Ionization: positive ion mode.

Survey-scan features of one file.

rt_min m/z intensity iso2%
15.02 1323.523 4.5e1 54
15.02 1399.780 4.2e1 -
15.02 529.393 4.1e1 -
15.02 1007.535 4.1e1 -
15.02 1348.436 3.7e1 -
15.02 724.266 3.5e1 -
15.02 1261.556 3.5e1 -
15.03 501.358 1.0e2 -
15.03 692.269 9.9e1 -
15.03 668.257 9.7e1 -
15.03 675.260 6.5e1 -
15.03 609.462 6.5e1 -
15.03 733.274 6.1e1 -
15.03 101.009 5.4e1 -
15.03 1311.533 5.2e1 -
15.03 707.264 5.1e1 -
15.03 621.658 4.6e1 -
15.03 959.861 4.5e1 -
15.03 758.282 3.8e1 -
15.03 732.266 3.7e1 -
15.03 740.279 3.5e1 -
15.03 762.504 3.2e1 -
15.03 781.562 3.2e1 -
15.04 797.531 1.3e2 -
15.04 1255.525 1.1e2 -
15.04 715.265 1.1e2 98
15.04 1291.540 9.0e1 -
15.04 1290.534 6.8e1 -
15.04 698.269 5.2e1 -
15.04 736.269 4.8e1 -
15.04 840.542 3.8e1 -
15.04 989.545 3.7e1 -
15.04 1321.525 3.2e1 -
15.04 642.261 3.0e1 -
15.04 595.479 3.0e1 -
15.04 690.286 1.3e2 -
15.04 683.268 1.2e2 -
15.04 1274.540 8.9e1 -
15.04 737.266 8.9e1 -
15.04 986.605 7.8e1 -
15.04 665.264 6.4e1 -
15.04 761.491 5.7e1 -
15.04 810.541 5.5e1 -
15.04 628.498 4.7e1 -
15.06 735.267 8.9e1 -
15.06 743.482 8.6e1 -
15.06 597.416 6.2e1 -
15.06 762.212 6.0e1 -
15.06 818.458 5.7e1 -
15.06 619.671 5.6e1 -
15.06 774.524 4.7e1 -
15.06 744.277 4.0e1 -
15.06 1314.533 2.9e1 -
15.07 705.268 1.2e2 -
15.07 691.248 9.4e1 -
15.07 331.285 7.9e1 -
15.07 101.507 6.2e1 -
15.07 738.278 5.8e1 -
15.07 598.422 4.1e1 -
15.07 666.271 3.9e1 -
15.08 622.679 9.3e1 -
15.08 100.012 8.3e1 -
15.08 626.589 7.9e1 -
15.08 607.280 6.1e1 -
15.08 756.552 5.1e1 -
15.08 728.173 3.3e1 -
15.08 496.241 3.2e1 -
15.09 627.288 1.1e2 -
15.09 810.533 6.6e1 -
15.09 993.557 4.2e1 -
15.09 809.550 5.0e1 -
15.09 113.016 2.9e1 -
15.10 808.544 5.9e1 -
15.10 845.510 5.8e1 -
15.10 753.503 3.4e1 -
15.10 812.435 3.0e1 -
15.10 401.707 2.9e1 -
15.11 115.965 1.2e2 -
15.11 331.281 1.0e2 -
15.11 738.506 4.8e1 -
15.11 504.227 4.0e1 -
15.11 263.255 2.9e1 -
15.12 585.450 9.5e1 -
15.12 970.612 4.3e1 -
15.12 402.202 4.2e1 -
15.12 707.464 3.5e1 -
15.12 775.404 3.0e1 -
15.13 727.481 9.5e1 -
15.13 401.202 7.4e1 -
15.13 184.985 5.5e1 -
15.13 144.983 5.3e1 -
15.13 539.372 3.9e1 -
15.13 742.526 3.7e1 -
15.13 701.443 3.4e1 -
15.13 767.478 3.1e1 -
15.13 677.492 3.1e1 -
15.13 766.495 3.1e1 -
15.14 636.427 1.2e2 -
15.14 803.480 1.1e2 -
15.14 685.269 9.5e1 -
15.14 688.290 7.0e1 -
15.14 729.454 5.7e1 -
15.14 673.437 5.6e1 -
15.14 793.431 5.1e1 -
15.14 245.879 3.9e1 -
15.14 397.169 3.4e1 -
15.14 721.518 3.1e1 -
15.14 853.446 2.9e1 -
15.15 759.436 1.1e2 -
15.15 765.480 7.9e1 -
15.15 190.000 7.4e1 -
15.15 754.491 5.7e1 -
15.15 139.989 3.7e1 -
15.15 191.999 2.9e1 -
15.15 756.550 7.2e1 -
15.15 117.961 6.1e1 -
15.15 816.487 5.3e1 -
15.15 467.232 4.3e1 -
15.15 663.386 3.9e1 -
15.15 273.258 3.6e1 -
15.15 748.488 3.6e1 -
15.15 805.510 3.0e1 -
15.16 637.423 5.1e1 -
15.16 724.479 4.1e1 -
15.16 847.499 3.3e1 -
15.16 647.395 3.2e1 -
15.17 840.544 6.6e1 -
15.17 451.355 3.4e1 -
15.17 772.508 3.3e1 -
15.18 845.494 1.1e2 -
15.18 775.527 6.9e1 -
15.18 712.457 6.5e1 -
15.18 613.464 5.7e1 -
15.18 673.428 5.2e1 -
15.18 714.490 4.3e1 -
15.18 349.196 3.6e1 -
15.18 650.427 3.5e1 -
15.19 243.885 8.4e1 -
15.19 775.502 8.2e1 -
15.19 707.278 6.0e1 -
15.19 618.419 4.9e1 -
15.19 665.402 4.8e1 -
15.19 758.558 4.7e1 -
15.19 715.209 4.3e1 -
15.19 733.273 3.1e1 -
15.20 672.279 7.9e1 -
15.20 989.543 6.7e1 -
15.20 529.390 5.1e1 -
15.20 757.560 5.0e1 -
15.20 754.501 4.2e1 -
15.20 691.281 1.1e2 -
15.20 673.288 1.0e2 -
15.20 685.280 1.0e2 -
15.20 703.289 8.9e1 -
15.20 642.297 7.3e1 -
15.20 846.488 7.2e1 -
15.20 519.399 4.3e1 -
15.20 691.455 3.0e1 -
15.20 533.373 2.9e1 -
15.21 803.489 8.9e1 -
15.21 770.559 7.3e1 -
15.21 628.478 5.8e1 -
15.21 381.242 5.1e1 -
15.21 606.261 4.5e1 -
15.22 627.468 8.4e1 -
15.22 756.558 7.8e1 -
15.22 649.408 5.3e1 -
15.22 766.489 5.2e1 -
15.22 719.283 5.1e1 -
15.22 701.283 4.5e1 -
15.22 735.285 4.5e1 -
15.22 1209.509 3.7e1 -
15.22 717.266 3.7e1 -
15.22 317.209 2.9e1 -
15.23 752.494 1.0e2 -
15.23 627.459 9.1e1 -
15.23 140.985 6.2e1 -
15.23 745.478 5.6e1 -
15.23 884.493 2.9e1 -
15.24 968.594 9.3e1 -
15.24 675.283 9.1e1 -
15.24 601.428 7.0e1 -
15.24 638.264 6.0e1 -
15.24 798.531 5.2e1 -
15.24 706.419 4.8e1 -
15.24 862.537 4.7e1 -
15.24 337.272 4.5e1 -
15.24 781.533 4.4e1 -
15.24 680.267 3.5e1 -
15.24 228.197 2.9e1 -
15.25 968.608 8.3e1 -
15.25 605.241 5.8e1 -
15.25 357.292 5.7e1 -
15.25 674.282 5.6e1 -
15.25 634.426 3.7e1 -
15.25 503.363 3.6e1 -
15.26 638.277 7.6e1 -
15.26 501.361 5.7e1 -
15.26 696.287 4.1e1 -
15.26 272.118 4.0e1 -
